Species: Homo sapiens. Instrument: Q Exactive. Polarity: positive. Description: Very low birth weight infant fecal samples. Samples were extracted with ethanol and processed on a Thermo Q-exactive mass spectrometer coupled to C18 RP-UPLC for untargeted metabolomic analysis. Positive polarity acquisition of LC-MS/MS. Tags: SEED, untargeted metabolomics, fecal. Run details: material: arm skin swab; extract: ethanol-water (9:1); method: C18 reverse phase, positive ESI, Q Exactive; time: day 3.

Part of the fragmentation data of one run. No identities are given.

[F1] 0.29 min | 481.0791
INTENSE [over 30%]: 198.986 228.997 301.014 | MODERATE [5 to 30%]: 140.068 180.975 199.986 210.986 216.996 240.996 302.016 319.020 | FAINT [up to 5%]: 173.030 229.997 245.051 247.007 252.996 271.006 320.022

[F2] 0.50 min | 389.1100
INTENSE [over 30%]: 389.105 | MODERATE [5 to 30%]: 140.068 329.084 | FAINT [up to 5%]: 52.018 330.090 384.788

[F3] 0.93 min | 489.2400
INTENSE [over 30%]: 140.068 187.028 311.116 329.127 | MODERATE [5 to 30%]: 173.225 199.065 205.039 217.075 288.768 366.351 415.725 427.800 468.012

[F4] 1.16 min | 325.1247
INTENSE [over 30%]: 325.126 | MODERATE [5 to 30%]: 307.151 | FAINT [up to 5%]: 59.050 87.044 120.163 307.115

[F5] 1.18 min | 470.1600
INTENSE [over 30%]: 123.044 139.039 291.086 | MODERATE [5 to 30%]: 140.068 147.044 165.055 177.019 195.062 225.110 247.051 267.118 292.088 297.131 299.147 | FAINT [up to 5%]: 76.925

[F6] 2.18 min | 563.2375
INTENSE [over 30%]: 245.070 301.096 319.107 | MODERATE [5 to 30%]: 181.050 227.059 263.080 267.157 302.099 319.151 320.111 563.242 | FAINT [up to 5%]: 85.029 89.060 123.044 167.070 205.086 246.074 268.161

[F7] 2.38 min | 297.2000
INTENSE [over 30%]: 71.049 81.070 93.070 95.086 99.044 99.081 109.065 121.101 125.060 125.096 133.101 135.081 153.091 175.112 193.122 237.091 261.185 279.137

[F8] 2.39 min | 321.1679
INTENSE [over 30%]: 59.050 95.049 95.086 97.065 99.044 105.034 107.086 109.065 111.081 123.081 125.096 135.081 139.076 149.096 153.091 230.070 287.164 305.174

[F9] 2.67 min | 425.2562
INTENSE [over 30%]: 425.257 | MODERATE [5 to 30%]: 81.070 83.049 85.065 93.070 95.049 95.086 97.065 99.044 107.086 109.065 111.081 121.101 123.081 125.096 135.081 149.096 153.092

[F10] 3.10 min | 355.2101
INTENSE [over 30%]: 81.070 93.070 95.049 95.086 99.044 99.081 107.086 109.065 109.101 123.081 125.096 133.101 135.081 149.096 167.107 175.112 235.133 355.206

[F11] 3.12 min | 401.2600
INTENSE [over 30%]: 71.050 81.070 83.086 93.070 95.049 95.086 97.065 97.101 99.044 107.086 109.101 111.080 121.101 123.081 125.096 141.091 155.107 183.102

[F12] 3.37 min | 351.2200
INTENSE [over 30%]: 67.055 71.086 81.070 93.070 95.086 97.065 99.044 99.081 107.086 109.065 109.101 119.086 121.101 123.081 125.096 149.096 151.112 333.205

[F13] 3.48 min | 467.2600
INTENSE [over 30%]: 467.261 | MODERATE [5 to 30%]: 81.070 93.070 95.049 95.086 99.044 107.086 109.065 121.101 123.080 125.096 127.112 135.080 223.132 | FAINT [up to 5%]: 133.101 149.096 183.102 201.148

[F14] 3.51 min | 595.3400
INTENSE [over 30%]: 595.337 | MODERATE [5 to 30%]: 67.055 81.070 83.086 93.070 95.086 97.101 107.086 109.101 123.081 125.096 133.101 189.113 227.128 245.139 351.179 351.218 407.245

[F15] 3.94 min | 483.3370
INTENSE [over 30%]: 67.055 71.086 81.070 93.070 95.086 97.101 99.044 99.081 107.086 109.065 109.101 121.101 123.080 125.096 180.990 183.102 429.301 447.307

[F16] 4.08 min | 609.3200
INTENSE [over 30%]: 57.070 81.070 89.060 95.086 97.101 99.044 107.086 109.065 109.102 121.102 125.096 131.086 133.086 140.069 175.076 185.060 203.070 609.321

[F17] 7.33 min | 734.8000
INTENSE [over 30%]: 90.977 158.964 226.952 | MODERATE [5 to 30%]: 59.050 261.318 362.930 | FAINT [up to 5%]: 80.951 86.943

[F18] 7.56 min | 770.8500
INTENSE [over 30%]: 90.977 158.964 226.952 | MODERATE [5 to 30%]: 362.928 | FAINT [up to 5%]: 69.971 74.880 102.869 139.060 209.879 430.911 513.786

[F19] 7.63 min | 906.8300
INTENSE [over 30%]: 90.977 158.965 226.952 | MODERATE [5 to 30%]: 362.927 430.914 | FAINT [up to 5%]: 65.960 482.901

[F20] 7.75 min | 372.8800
INTENSE [over 30%]: 90.977 124.087 125.091 | MODERATE [5 to 30%]: 87.044 158.964 193.108 236.906 | FAINT [up to 5%]: 80.948 126.094 248.170 283.263 306.816 316.186 324.827 362.809

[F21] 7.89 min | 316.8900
INTENSE [over 30%]: 149.060 150.063 | MODERATE [5 to 30%]: 84.960 105.034 106.037 151.065 248.901 252.895 270.906 | FAINT [up to 5%]: 83.952 94.021 102.890 224.900 232.928 266.911 287.885 294.882
